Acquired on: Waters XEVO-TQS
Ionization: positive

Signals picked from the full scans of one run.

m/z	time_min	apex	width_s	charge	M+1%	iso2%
629.194	7.49	4.5e7	12	-	-	-
629.258	7.49	3.9e7	8	-	-	-
584.507	7.53	8.0e7	16	-	-	-
584.187	7.53	7.9e7	16	-	-	-
584.571	7.53	7.8e7	14	-	-	-
584.123	7.53	7.5e7	16	-	-	-
584.635	7.53	7.0e7	12	-	-	-
583.995	7.53	6.9e7	16	-	-	-
584.699	7.53	6.8e7	14	-	-	-
584.827	7.53	6.5e7	10	-	-	-
584.763	7.53	6.5e7	8	-	-	-
628.809	7.53	6.2e7	20	-	-	-
583.931	7.53	6.0e7	14	-	-	-
585.083	7.53	6.0e7	8	-	-	-
584.891	7.53	5.9e7	10	-	-	-
629.066	7.53	5.9e7	14	-	-	-
585.019	7.53	5.8e7	12	-	-	-
585.147	7.53	4.8e7	8	-	-	-
673.303	7.53	3.6e7	8	-	-	-
584.379	7.56	8.6e7	16	-	-	-
584.251	7.56	8.6e7	16	-	-	-
584.315	7.56	8.4e7	14	-	-	-
540.396	7.56	8.4e7	14	-	-	-
540.204	7.56	8.2e7	14	-	-	-
584.443	7.56	8.1e7	16	-	-	-
540.076	7.56	7.8e7	14	-	-	-
540.332	7.56	7.5e7	14	-	-	-
540.524	7.56	7.4e7	14	-	-	-
540.012	7.56	7.3e7	12	-	-	-
584.059	7.56	7.2e7	14	-	-	-
540.140	7.56	7.2e7	16	-	-	-
540.588	7.56	6.7e7	14	-	-	-
540.652	7.56	6.3e7	12	-	-	-
540.780	7.56	6.0e7	12	-	-	-
584.955	7.56	6.0e7	12	-	-	-
539.948	7.56	5.7e7	12	-	-	-
540.844	7.56	5.6e7	10	-	-	-
540.972	7.56	5.4e7	8	-	-	-
628.873	7.56	5.4e7	51	-	-	-
539.884	7.56	5.2e7	8	-	-	-
